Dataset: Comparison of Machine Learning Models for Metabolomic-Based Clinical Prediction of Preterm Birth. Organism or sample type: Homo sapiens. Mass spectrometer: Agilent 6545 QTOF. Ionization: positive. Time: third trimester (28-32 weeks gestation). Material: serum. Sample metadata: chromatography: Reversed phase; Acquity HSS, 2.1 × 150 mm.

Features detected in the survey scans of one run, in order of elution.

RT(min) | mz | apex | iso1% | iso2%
4.71 | 283.150 | 1.4e3 | - | -
4.71 | 261.156 | 1.1e3 | - | -
4.71 | 143.117 | 1.1e3 | - | -
4.71 | 291.080 | 7.5e2 | - | -
4.71 | 531.801 | 7.4e2 | 79 | -
4.71 | 189.051 | 7.3e2 | - | -
4.71 | 697.424 | 7.2e2 | 83 | -
4.71 | 109.064 | 5.2e2 | - | -
4.71 | 471.736 | 2.7e3 | 55 | -
4.71 | 250.143 | 1.2e3 | - | -
4.71 | 289.102 | 9.4e2 | - | -
4.71 | 727.909 | 6.5e2 | - | -
4.71 | 737.438 | 5.9e2 | - | -
4.72 | 386.204 | 3.5e3 | 20 | -
4.72 | 238.180 | 1.7e3 | - | -
4.72 | 728.413 | 1.6e3 | 66 | -
4.72 | 211.130 | 1.5e3 | - | -
4.72 | 335.135 | 1.4e3 | - | -
4.72 | 223.111 | 1.2e3 | - | -
4.72 | 806.460 | 7.0e2 | 49 | -
4.73 | 775.445 | 1.5e3 | - | -
4.73 | 784.448 | 1.2e3 | - | -
4.73 | 831.479 | 9.9e2 | - | -
4.73 | 452.736 | 8.1e2 | 58 | -
4.73 | 726.415 | 7.6e2 | - | -
4.73 | 679.886 | 5.8e2 | - | -
4.73 | 790.456 | 5.5e2 | - | -
4.74 | 265.121 | 9.3e2 | - | -
4.74 | 782.944 | 8.0e2 | - | -
4.74 | 727.410 | 7.8e2 | - | -
4.74 | 733.423 | 6.5e2 | - | -
4.74 | 219.099 | 2.0e3 | - | -
4.74 | 670.881 | 6.0e2 | - | -
4.75 | 774.942 | 1.3e3 | 57 | 18
4.75 | 279.096 | 1.1e3 | - | -
4.75 | 608.756 | 1.1e3 | - | -
4.75 | 587.336 | 7.6e2 | 67 | -
4.75 | 411.495 | 7.1e2 | 64 | -
4.75 | 805.960 | 6.0e2 | - | -
4.75 | 677.398 | 3.2e3 | 40 | -
4.75 | 830.477 | 1.7e3 | - | -
4.75 | 592.345 | 1.2e3 | 44 | -
4.75 | 597.765 | 1.2e3 | 62 | -
4.75 | 216.099 | 6.4e2 | - | -
4.76 | 168.138 | 1.6e3 | - | -
4.76 | 406.260 | 7.8e2 | - | -
4.76 | 283.114 | 7.8e2 | - | -
4.76 | 840.484 | 6.4e2 | - | -
4.76 | 783.946 | 1.4e3 | - | -
4.76 | 525.739 | 1.3e3 | 51 | -
4.76 | 838.479 | 9.0e2 | - | -
4.76 | 642.869 | 6.9e2 | 102 | -
4.77 | 329.156 | 9.1e2 | - | -
4.77 | 845.490 | 6.9e2 | - | -
4.77 | 783.444 | 6.7e2 | - | -
4.77 | 427.741 | 6.6e2 | 63 | -
4.77 | 363.478 | 6.4e2 | 69 | -
4.77 | 544.712 | 5.7e2 | - | -
4.77 | 307.114 | 5.3e2 | - | -
4.78 | 253.140 | 2.1e3 | - | -
4.78 | 218.115 | 8.6e2 | - | -
4.78 | 792.199 | 1.3e3 | - | -
4.78 | 231.099 | 9.0e2 | - | -
4.78 | 554.250 | 7.4e2 | 74 | -
4.78 | 726.917 | 6.0e2 | - | -
4.79 | 209.114 | 3.1e3 | 10 | -
4.79 | 121.088 | 2.2e3 | - | -
4.79 | 839.481 | 1.6e3 | 73 | -
4.79 | 391.192 | 1.3e3 | - | -
4.79 | 234.148 | 6.1e2 | - | -
4.79 | 261.069 | 5.9e2 | - | -
4.79 | 103.089 | 5.3e2 | - | -
4.79 | 405.759 | 1.6e3 | - | -
4.79 | 791.998 | 1.5e3 | - | -
4.79 | 886.512 | 1.4e3 | 36 | -
4.79 | 126.593 | 1.3e3 | - | -
4.79 | 789.463 | 1.1e3 | - | -
4.79 | 414.235 | 1.0e3 | - | -
4.79 | 684.852 | 9.5e2 | 129 | -
4.79 | 861.996 | 5.2e2 | - | -
4.80 | 685.103 | 1.6e3 | - | -
4.80 | 791.799 | 1.4e3 | - | -
4.80 | 792.400 | 8.5e2 | - | -
4.80 | 416.750 | 7.6e2 | - | -
4.80 | 838.977 | 7.1e2 | - | -
4.80 | 781.949 | 6.9e2 | - | -
4.80 | 261.156 | 6.9e2 | - | -
4.80 | 576.690 | 6.2e2 | - | -
4.80 | 791.597 | 6.1e2 | 75 | -
4.80 | 666.270 | 1.9e3 | 61 | -
4.80 | 655.279 | 1.6e3 | 64 | -
4.80 | 830.978 | 1.2e3 | - | -
4.80 | 211.143 | 1.2e3 | - | -
4.80 | 449.838 | 1.0e3 | 58 | -
4.80 | 685.604 | 6.4e2 | - | -
4.80 | 674.253 | 5.9e2 | 79 | -
4.80 | 790.953 | 5.5e2 | - | -
4.81 | 161.058 | 2.4e3 | - | -
4.81 | 895.516 | 1.2e3 | - | -
4.81 | 576.214 | 6.2e2 | - | -
4.81 | 424.732 | 5.9e2 | - | -
4.81 | 676.669 | 2.1e3 | 116 | -
4.81 | 886.010 | 1.0e3 | 73 | -
4.81 | 197.078 | 9.1e2 | - | -
4.81 | 864.407 | 8.9e2 | 49 | -
4.81 | 698.405 | 8.7e2 | 76 | -
4.82 | 446.294 | 2.2e3 | 19 | -
4.82 | 249.109 | 1.7e3 | - | -
4.82 | 122.058 | 1.1e3 | - | -
4.82 | 260.139 | 8.6e2 | - | -
4.82 | 655.935 | 8.4e2 | - | -
4.82 | 565.225 | 8.2e2 | 53 | -
4.82 | 819.417 | 7.6e2 | - | -
4.83 | 165.089 | 2.3e3 | - | -
4.83 | 895.014 | 1.2e3 | 49 | -
4.83 | 227.125 | 1.0e3 | - | -
4.83 | 819.165 | 8.0e2 | 59 | -
4.83 | 655.335 | 6.6e2 | 44 | -
4.83 | 576.351 | 6.5e2 | - | -
4.83 | 95.086 | 6.1e2 | - | -
4.83 | 110.059 | 6.0e2 | - | -
4.83 | 846.988 | 5.6e2 | - | -
4.83 | 272.185 | 2.4e3 | 15 | -
4.83 | 181.084 | 1.9e3 | - | -
4.83 | 613.338 | 1.4e3 | 35 | -
4.83 | 580.345 | 1.4e3 | 37 | -
4.83 | 318.164 | 1.2e3 | 38 | -
4.83 | 655.534 | 1.2e3 | - | -
4.83 | 950.549 | 1.1e3 | 94 | -
4.83 | 527.817 | 8.6e2 | - | -
4.83 | 422.242 | 7.5e2 | - | -
4.83 | 595.346 | 6.6e2 | - | -
4.84 | 538.809 | 1.6e3 | - | -
4.84 | 123.081 | 1.4e3 | - | -
4.84 | 894.013 | 6.9e2 | 108 | -
4.84 | 151.075 | 5.5e2 | - | -
4.84 | 191.068 | 1.8e3 | - | -
4.84 | 655.735 | 1.4e3 | - | -
4.84 | 917.527 | 7.2e2 | - | -
4.84 | 818.915 | 6.2e2 | - | -
4.84 | 180.045 | 5.5e2 | - | -
4.85 | 297.180 | 3.8e3 | 14 | -
4.85 | 957.573 | 2.6e3 | 55 | -
4.85 | 194.115 | 2.4e3 | - | -
4.85 | 788.466 | 1.8e3 | - | -
4.85 | 942.547 | 1.0e3 | - | -
4.85 | 455.262 | 8.1e2 | - | -
4.85 | 998.081 | 6.8e2 | 37 | -
4.85 | 791.457 | 5.8e2 | - | -
4.85 | 594.344 | 1.7e3 | - | -
4.85 | 247.055 | 1.4e3 | - | -
4.85 | 941.544 | 1.3e3 | 92 | -
4.85 | 461.293 | 1.3e3 | 58 | -
4.85 | 233.114 | 1.0e3 | - | -
4.85 | 273.130 | 8.8e2 | - | -
4.85 | 483.777 | 8.3e2 | - | -
4.85 | 141.536 | 6.9e2 | - | -
4.85 | 949.547 | 6.8e2 | - | -
4.85 | 973.063 | 5.2e2 | - | -
4.86 | 846.506 | 3.9e3 | 46 | -
4.86 | 317.156 | 1.4e3 | - | -
4.86 | 98.044 | 8.3e2 | - | -
4.86 | 837.483 | 7.1e2 | 80 | -
4.86 | 753.938 | 6.5e2 | 107 | -
4.86 | 997.078 | 7.6e2 | 133 | -
4.86 | 201.112 | 6.5e2 | - | -
4.86 | 902.523 | 6.0e2 | - | -
4.86 | 98.976 | 5.9e2 | - | -
4.86 | 893.018 | 5.6e2 | - | -
4.86 | 472.785 | 5.3e2 | - | -
4.87 | 207.099 | 2.8e3 | - | -
4.87 | 649.877 | 1.6e3 | - | -
4.87 | 483.275 | 1.3e3 | - | -
4.87 | 229.104 | 3.8e3 | 10 | -
4.88 | 372.224 | 1.2e3 | - | -
4.88 | 899.533 | 1.2e3 | 68 | -
4.88 | 594.844 | 1.1e3 | - | -
4.88 | 472.283 | 8.8e2 | - | -
4.88 | 704.419 | 5.9e2 | - | -
4.89 | 352.164 | 1.2e3 | - | -
4.89 | 543.313 | 5.9e2 | - | -
4.89 | 140.107 | 1.2e3 | - | -
4.89 | 809.972 | 6.5e2 | 87 | -
4.90 | 153.054 | 1.2e3 | - | -
4.90 | 583.350 | 6.9e2 | - | -
4.90 | 281.185 | 6.8e2 | - | -
4.90 | 703.413 | 1.0e3 | - | -
4.90 | 162.089 | 7.7e2 | - | -
4.90 | 517.328 | 6.5e2 | - | -
4.90 | 167.106 | 5.9e2 | - | -
4.91 | 539.312 | 1.1e3 | 34 | -
4.91 | 998.582 | 5.3e2 | - | -
4.91 | 803.477 | 5.2e2 | - | -
4.92 | 233.079 | 2.5e3 | 13 | -
4.92 | 705.412 | 1.8e3 | - | -
4.92 | 483.287 | 1.1e3 | 25 | -
4.92 | 809.473 | 8.2e2 | - | -
4.92 | 650.879 | 6.2e2 | - | -
4.92 | 243.120 | 3.3e3 | - | -
4.92 | 221.078 | 1.5e3 | - | -
4.92 | 199.131 | 7.9e2 | - | -
4.92 | 182.088 | 7.8e2 | - | -
4.92 | 921.040 | 7.0e2 | 83 | -
4.92 | 865.005 | 6.0e2 | 70 | -
4.92 | 948.550 | 5.9e2 | - | -
4.92 | 638.885 | 5.6e2 | - | -
4.93 | 340.177 | 1.5e3 | 29 | -
4.93 | 486.190 | 1.0e3 | 53 | -
4.93 | 971.370 | 8.9e2 | 46 | -
4.93 | 657.375 | 7.3e2 | - | -
4.93 | 601.351 | 5.6e2 | 64 | -
4.94 | 199.094 | 3.4e3 | - | -
4.94 | 348.206 | 1.4e3 | - | -
4.94 | 516.826 | 1.0e3 | - | -
4.94 | 528.319 | 6.4e2 | - | -
4.94 | 750.450 | 5.4e2 | - | -
4.94 | 650.381 | 1.4e3 | - | -
4.94 | 865.506 | 7.4e2 | - | -
4.94 | 683.426 | 6.2e2 | - | -
4.94 | 844.491 | 6.0e2 | - | -
4.94 | 639.386 | 6.0e2 | - | -
4.94 | 572.862 | 5.8e2 | - | -
4.95 | 329.156 | 1.2e3 | - | -
4.95 | 435.218 | 8.4e2 | - | -
4.95 | 178.086 | 7.7e2 | - | -
4.95 | 490.320 | 8.1e2 | - | -
4.95 | 345.187 | 5.5e2 | - | -
4.96 | 288.033 | 1.6e3 | - | -
4.96 | 124.534 | 9.7e2 | - | -
4.96 | 238.143 | 8.0e2 | - | -
4.96 | 109.064 | 2.8e3 | - | -
4.96 | 169.086 | 2.2e3 | 12 | -
4.97 | 140.094 | 3.9e3 | - | -
4.97 | 465.266 | 2.1e3 | - | -
4.97 | 183.101 | 8.4e2 | - | -
4.97 | 359.166 | 7.5e2 | - | -
4.97 | 976.573 | 6.5e2 | - | -
4.97 | 802.479 | 6.4e2 | - | -
4.97 | 566.330 | 5.3e2 | - | -
4.97 | 263.125 | 5.2e2 | - | -
4.97 | 265.104 | 1.2e3 | - | -
4.97 | 572.360 | 9.2e2 | - | -
4.97 | 140.596 | 7.9e2 | - | -
4.97 | 920.538 | 6.6e2 | - | -
4.98 | 742.301 | 8.9e2 | 30 | -
4.98 | 121.088 | 8.0e2 | - | -
4.98 | 210.110 | 7.4e2 | - | -
4.99 | 165.089 | 1.9e3 | - | -
4.99 | 814.481 | 8.3e2 | - | -
4.99 | 627.894 | 8.0e2 | 69 | -
4.99 | 683.929 | 5.3e2 | - | -
5.00 | 207.099 | 2.0e3 | - | -
5.00 | 636.371 | 7.7e2 | - | -
5.00 | 179.064 | 1.7e3 | - | -
5.00 | 705.913 | 1.4e3 | - | -
5.00 | 281.099 | 1.2e3 | - | -
5.00 | 196.095 | 8.2e2 | - | -
5.00 | 712.418 | 6.6e2 | - | -
5.01 | 271.115 | 1.9e3 | - | -
5.01 | 691.413 | 7.4e2 | - | -
5.01 | 211.131 | 6.8e2 | - | -
5.01 | 760.945 | 1.6e3 | 111 | -
5.02 | 175.073 | 1.1e3 | - | -
5.02 | 372.224 | 9.3e2 | - | -
5.02 | 213.110 | 8.4e2 | - | -
5.02 | 706.415 | 8.0e2 | - | -
5.02 | 109.101 | 3.0e3 | - | -
5.02 | 816.981 | 1.7e3 | 25 | -
5.02 | 362.190 | 1.3e3 | 37 | -
5.03 | 105.033 | 1.4e3 | - | -
5.03 | 219.063 | 9.5e2 | - | -
5.03 | 747.439 | 6.4e2 | - | -
5.03 | 767.952 | 5.3e2 | 102 | -
5.04 | 872.013 | 1.4e3 | - | -
5.04 | 925.548 | 5.9e2 | - | -
5.04 | 153.091 | 2.4e3 | - | -
5.04 | 816.480 | 2.0e3 | 48 | -
5.04 | 279.120 | 1.2e3 | - | -
5.04 | 125.541 | 9.2e2 | - | -
5.05 | 361.182 | 1.3e3 | - | -
5.05 | 167.038 | 8.1e2 | - | -
5.05 | 188.128 | 5.4e2 | - | -
5.05 | 872.515 | 1.9e3 | 30 | -
5.05 | 257.099 | 1.2e3 | - | -
5.05 | 114.092 | 1.2e3 | - | -
5.05 | 215.127 | 1.0e3 | - | -
5.05 | 171.101 | 8.6e2 | - | -
5.07 | 247.093 | 3.4e3 | 11 | -
5.07 | 219.099 | 2.6e3 | 14 | -
5.07 | 158.063 | 5.2e2 | - | -
5.08 | 539.303 | 2.8e3 | 25 | -
5.08 | 244.108 | 6.6e2 | - | -
5.08 | 188.070 | 6.2e2 | - | -
5.08 | 241.104 | 3.7e3 | - | -
5.08 | 983.582 | 1.6e3 | 60 | -
5.09 | 223.094 | 2.3e3 | - | -
5.09 | 177.089 | 1.7e3 | - | -
5.09 | 129.110 | 1.5e3 | - | -
5.09 | 317.156 | 6.4e2 | - | -
5.10 | 927.548 | 1.8e3 | 84 | -
5.10 | 509.291 | 1.3e3 | 23 | -
5.10 | 873.016 | 8.7e2 | - | -
5.10 | 139.023 | 6.7e2 | - | -
5.10 | 212.059 | 5.5e2 | - | -
5.10 | 279.083 | 1.9e3 | 22 | -
5.10 | 928.549 | 1.1e3 | - | -
5.10 | 159.536 | 7.4e2 | - | -
5.10 | 823.485 | 5.8e2 | - | -
5.11 | 335.136 | 2.4e3 | 13 | -
5.11 | 145.070 | 2.1e3 | - | -
5.11 | 384.203 | 9.5e2 | 45 | -
5.11 | 199.131 | 6.4e2 | - | -
5.11 | 167.106 | 5.4e2 | - | -
5.11 | 251.185 | 3.5e3 | 15 | -
5.11 | 983.081 | 1.3e3 | - | -
5.11 | 984.581 | 6.5e2 | - | -
5.11 | 935.054 | 5.5e2 | - | -
5.12 | 189.089 | 2.9e3 | - | -
5.12 | 232.985 | 1.9e3 | - | -
5.12 | 389.213 | 5.5e2 | - | -
5.12 | 213.146 | 1.6e3 | - | -
5.12 | 104.044 | 6.1e2 | - | -
5.12 | 823.987 | 5.2e2 | - | -
5.13 | 287.146 | 9.2e2 | - | -
5.13 | 125.096 | 8.3e2 | - | -
5.13 | 267.994 | 7.3e2 | - | -
5.13 | 934.553 | 6.2e2 | - | -
5.13 | 124.557 | 7.4e2 | - | -
5.14 | 233.114 | 5.2e2 | - | -
5.15 | 990.587 | 7.3e2 | 55 | 40
5.15 | 858.504 | 5.3e2 | - | -
5.15 | 483.292 | 7.4e2 | - | -
5.16 | 663.266 | 7.1e2 | 64 | -
5.16 | 682.239 | 5.3e2 | 82 | -
5.16 | 109.101 | 1.4e3 | - | -
5.16 | 251.088 | 1.1e3 | - | -
5.16 | 300.216 | 1.1e3 | - | -
5.16 | 879.520 | 6.3e2 | - | -
5.17 | 157.134 | 9.7e2 | - | -
5.18 | 269.099 | 2.7e3 | 14 | -
5.18 | 256.165 | 9.7e2 | - | -
5.19 | 291.112 | 1.4e3 | - | -
5.20 | 249.109 | 2.0e3 | 13 | -
5.20 | 405.208 | 1.4e3 | - | -
5.20 | 406.215 | 9.8e2 | 31 | -
5.20 | 583.328 | 9.3e2 | - | -
5.20 | 150.091 | 8.2e2 | - | -
5.20 | 131.085 | 6.1e2 | - | -
5.20 | 240.121 | 8.2e2 | - | -
5.20 | 996.589 | 6.2e2 | - | -
5.21 | 285.130 | 2.1e3 | 18 | -
5.21 | 164.104 | 1.2e3 | - | -
5.21 | 553.318 | 7.8e2 | - | -
5.21 | 210.065 | 2.8e3 | - | -
5.21 | 212.062 | 7.7e2 | - | -
5.21 | 299.182 | 7.0e2 | - | -
5.22 | 190.081 | 3.1e3 | 8 | -
5.22 | 135.044 | 1.4e3 | - | -
5.22 | 107.513 | 8.0e2 | - | -
5.22 | 317.192 | 2.8e3 | - | -
5.23 | 207.099 | 3.7e3 | 10 | -
5.23 | 263.125 | 1.5e3 | - | -
5.23 | 135.081 | 7.0e2 | - | -
5.23 | 194.117 | 6.0e2 | - | -
5.24 | 316.172 | 8.7e2 | - | -
5.24 | 726.245 | 5.8e2 | 77 | -
5.25 | 207.159 | 1.3e3 | - | -
5.25 | 739.739 | 7.0e2 | 78 | -
5.26 | 728.749 | 1.5e3 | 61 | -
5.26 | 491.490 | 7.1e2 | 67 | -
5.26 | 312.143 | 7.0e2 | - | -
5.26 | 731.758 | 1.4e3 | 69 | -
5.26 | 725.742 | 7.5e2 | 59 | -
5.26 | 266.174 | 5.4e2 | - | -
5.26 | 191.068 | 5.2e2 | - | -
5.27 | 283.114 | 3.3e3 | 10 | -
5.27 | 736.732 | 7.1e2 | 84 | -
5.27 | 428.229 | 6.4e2 | - | -
5.27 | 243.120 | 7.1e2 | - | -
5.27 | 742.748 | 6.1e2 | 64 | -
5.27 | 222.110 | 5.8e2 | - | -
5.28 | 297.130 | 1.6e3 | 18 | -
5.28 | 123.057 | 8.8e2 | - | -
5.29 | 279.120 | 2.0e3 | - | -
5.29 | 497.308 | 6.6e2 | - | -
5.29 | 295.151 | 2.2e3 | - | -
5.29 | 321.130 | 1.9e3 | 16 | -
5.29 | 386.240 | 8.7e2 | - | -
5.30 | 231.158 | 2.9e3 | - | -
5.30 | 208.131 | 1.8e3 | - | -
5.30 | 144.062 | 6.8e2 | - | -
5.30 | 139.112 | 6.1e2 | - | -
5.31 | 343.171 | 2.9e3 | 14 | -
5.31 | 127.074 | 5.6e2 | - | -
5.31 | 239.127 | 1.5e3 | - | -
5.31 | 206.115 | 1.0e3 | - | -
5.32 | 184.206 | 5.8e2 | - | -
5.33 | 288.126 | 7.1e2 | - | -
5.33 | 449.234 | 1.0e3 | - | -
5.33 | 186.149 | 6.5e2 | - | -
